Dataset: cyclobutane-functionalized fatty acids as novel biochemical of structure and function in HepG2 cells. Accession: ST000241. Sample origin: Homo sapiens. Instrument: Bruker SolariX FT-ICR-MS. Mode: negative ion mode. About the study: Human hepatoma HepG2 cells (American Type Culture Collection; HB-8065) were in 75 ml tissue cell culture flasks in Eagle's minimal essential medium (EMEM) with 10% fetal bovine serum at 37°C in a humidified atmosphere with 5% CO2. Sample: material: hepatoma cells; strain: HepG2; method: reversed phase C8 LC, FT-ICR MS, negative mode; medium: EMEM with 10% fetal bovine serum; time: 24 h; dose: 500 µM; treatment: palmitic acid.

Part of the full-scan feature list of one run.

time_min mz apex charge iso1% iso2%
10.89 449.144 4.2e5 1 24 -
11.49 449.144 3.6e5 - - -
11.49 459.196 1.4e5 - - -
12.62 499.164 3.3e5 1 26 -
12.67 431.179 2.5e5 1 40 -
16.09 450.257 3.0e5 - - -
16.16 325.182 1.6e5 - - -
16.19 790.542 1.6e5 - - -
16.21 806.572 6.0e5 1 47 -
16.21 832.587 2.2e5 - - -
16.22 828.556 4.4e5 - - -
16.22 500.271 4.4e5 1 32 -
16.24 854.569 1.6e5 - - -
16.27 299.199 4.3e5 - - -
16.27 776.527 4.1e5 - - -
16.28 219.174 5.8e5 1 15 -
16.34 599.400 3.1e5 1 53 -
16.34 802.541 3.0e5 1 71 -
16.34 829.559 2.8e5 - - -
16.40 299.199 7.9e5 1 27 -
16.43 640.433 3.0e5 1 28 -
16.48 639.430 6.6e5 - - -
16.55 339.230 6.2e5 - - -
16.58 679.459 2.6e5 1 56 -
16.59 340.233 2.0e5 - - -
17.01 538.307 2.4e5 - - -
17.19 832.586 1.6e5 - - -
17.53 452.273 1.7e6 1 27 -
17.59 301.215 1.4e5 - - -
17.62 808.579 1.5e5 - - -
17.89 491.289 3.4e5 1 32 -
17.91 478.287 8.6e5 1 29 -
18.00 301.215 2.0e5 - - -
18.09 599.310 2.5e5 - - -
18.25 443.290 5.1e5 1 37 -
18.58 375.271 2.4e5 - - -
18.68 395.291 2.0e5 - - -
18.86 401.287 1.7e5 - - -
18.97 829.559 2.0e5 - - -
19.21 540.322 1.3e6 - - -
19.22 791.545 1.7e5 - - -
19.28 541.326 4.0e5 - - -
19.30 777.530 2.1e5 - - -
19.34 480.303 1.3e6 1 30 -
19.46 776.527 4.1e5 - - -
19.49 790.542 3.1e5 - - -
19.51 854.569 2.0e5 - - -
19.59 566.337 3.4e5 1 36 -
19.62 465.295 1.5e5 - - -
19.64 255.231 2.5e5 - - -
19.73 255.231 5.5e5 1 26 -
19.74 511.466 2.0e5 - - -
19.77 255.232 4.8e5 1 29 -
19.92 281.247 5.4e5 - - -
19.98 281.247 8.5e5 1 20 -
20.03 563.495 1.4e5 - - -
20.25 832.588 2.9e5 - - -
20.30 808.579 2.3e5 - - -
20.40 816.556 1.5e5 - - -
20.48 806.573 1.2e6 - - -
20.52 807.576 6.3e5 - - -
20.58 833.591 1.6e5 - - -
20.86 501.307 3.5e5 1 35 -
20.97 806.555 2.8e5 - - -
21.13 805.580 1.4e5 - - -
21.24 283.262 5.6e5 1 22 -
21.25 1042.809 1.5e5 - - -
21.31 832.573 1.5e5 - - -
21.34 775.579 2.4e5 - - -
21.39 831.574 5.4e5 - - -
21.48 805.540 1.5e5 - - -
21.60 804.577 2.7e5 1 52 -
21.64 297.278 3.7e5 - - -
21.70 297.278 9.8e5 1 30 -
21.78 297.278 2.3e6 - - -
21.81 297.278 3.8e6 - - -
21.88 298.281 1.8e6 1 10 -
21.88 297.274 5.4e5 - - -
21.88 1030.809 2.3e5 - - -
21.91 198.529 5.5e5 3 43 -
21.91 596.571 3.0e5 - - -
21.93 297.278 9.4e6 1 19 -
21.93 595.557 9.4e6 1 45 8
21.93 1056.823 1.1e6 1 68 -
21.94 1059.842 2.4e5 - - -
21.94 1082.837 2.0e5 1 76 -
21.96 198.529 4.9e5 - - -
21.96 1031.813 1.7e5 - - -
22.09 824.525 1.5e5 - - -
22.19 831.574 5.8e5 - - -
22.19 805.580 1.5e5 - - -
22.24 719.519 2.3e5 - - -
22.30 832.589 1.7e5 1 59 -
22.31 780.549 1.5e5 - - -
22.36 802.541 1.5e5 - - -
22.37 808.579 1.6e5 - - -
22.39 832.575 1.7e5 - - -
22.40 268.203 2.2e5 3 51 -
22.40 775.579 1.8e5 - - -
22.42 805.560 1.9e6 - - -
22.42 830.571 9.7e5 - - -
22.43 804.537 3.0e5 1 59 -
22.43 804.577 2.9e5 - - -
22.46 776.527 2.1e5 - - -
22.48 778.542 7.8e5 1 45 -
22.49 804.557 3.8e6 - - -
22.52 745.533 3.1e5 - - -
22.54 806.557 4.0e5 1 31 -
22.60 775.514 2.3e5 - - -
23.11 819.498 3.2e5 1 66 -
23.26 777.530 1.4e5 - - -
23.27 775.514 5.2e5 - - -
23.29 748.497 3.9e5 1 57 -
23.35 956.534 1.5e5 - - -
23.36 881.495 5.0e5 1 47 -
23.38 719.472 1.5e5 - - -
23.41 806.558 3.3e5 - - -
23.42 804.577 2.1e5 - - -
23.45 907.509 3.1e5 1 60 -
23.48 774.511 1.1e6 - - -
23.50 831.482 2.0e5 - - -
23.53 745.486 4.6e5 1 50 -
23.59 734.460 1.5e5 - - -
23.61 798.518 1.5e5 - - -
23.66 857.496 4.6e6 1 46 17
23.66 797.515 2.2e5 - - -
23.67 285.852 2.6e5 3 47 -
23.70 806.574 4.7e5 - - -
23.73 807.483 5.1e5 1 48 -
23.75 883.511 3.3e6 1 57 18
23.76 779.546 2.7e5 - - -
23.76 294.524 1.9e5 3 65 -
23.82 833.497 1.6e6 1 52 17
23.82 806.478 6.6e5 - - -
23.91 832.493 4.7e5 - - -
23.91 845.497 1.7e5 - - -
23.93 778.542 5.8e5 - - -
23.96 761.478 2.9e5 - - -
23.99 800.526 3.7e5 - - -
24.00 760.475 6.1e5 - - -
24.08 745.486 3.6e5 1 41 -
24.09 733.534 2.3e5 - - -
24.09 801.529 1.9e5 - - -
24.09 859.534 1.5e5 - - -
24.11 850.538 3.5e5 1 52 -
24.12 871.511 1.8e5 - - -
24.17 747.502 4.6e5 1 47 -
24.17 710.462 3.0e5 1 53 -
24.18 909.525 7.9e5 1 63 -
24.18 782.479 6.9e5 1 59 -
24.21 808.494 3.5e5 - - -
24.21 806.557 1.9e5 - - -
24.23 773.516 8.4e5 - - -
24.27 732.466 1.7e6 1 47 15
24.27 774.522 2.7e5 - - -
24.27 860.538 1.7e5 - - -
24.30 859.512 4.6e6 1 49 13
24.30 554.470 1.8e5 - - -
24.30 732.450 1.5e5 - - -
24.32 922.585 7.0e5 1 48 23
24.32 286.524 2.5e5 3 53 -
24.35 295.196 3.3e5 - - -
24.36 736.476 3.0e6 1 46 12
24.36 580.485 2.8e5 - - -
24.36 245.507 1.9e5 3 45 -
24.38 759.484 3.8e5 - - -
24.38 912.543 1.4e5 - - -
24.39 809.498 2.4e5 1 47 -
24.39 660.449 1.4e5 - - -
24.41 581.489 1.5e5 - - -
24.44 847.513 1.6e5 - - -
24.45 758.481 8.3e5 - - -
24.45 1721.996 2.6e5 1 107 67
24.45 761.544 2.5e5 1 40 -
24.47 885.526 1.5e7 1 48 15
24.47 295.196 8.7e5 3 44 -
24.47 1771.992 3.9e5 1 86 50
24.47 442.786 2.0e5 2 46 -
24.47 1645.051 1.6e5 1 100 -
24.47 1572.952 1.4e5 - - -
24.48 835.513 4.1e6 1 45 16
24.48 278.523 2.3e5 3 51 -
24.50 686.463 1.7e6 1 39 -
24.50 760.541 4.1e5 - - -
24.51 1747.997 1.7e5 - - -
24.56 785.498 3.0e5 - - -
24.56 906.590 2.5e5 1 54 -
24.57 861.527 4.7e6 1 50 16
24.57 287.196 2.6e5 3 47 -
24.63 784.495 6.0e5 - - -
24.66 696.284 2.8e5 - - -
24.66 724.476 1.9e5 - - -
24.69 712.477 1.1e6 - - -
24.70 873.527 6.9e5 1 55 -
24.70 744.547 5.1e5 1 41 -
24.70 721.487 1.8e5 1 73 -
24.72 568.485 2.1e5 1 48 -
24.72 563.332 1.8e5 - - -
24.75 911.540 7.8e5 1 55 -
24.76 609.463 1.6e5 - - -
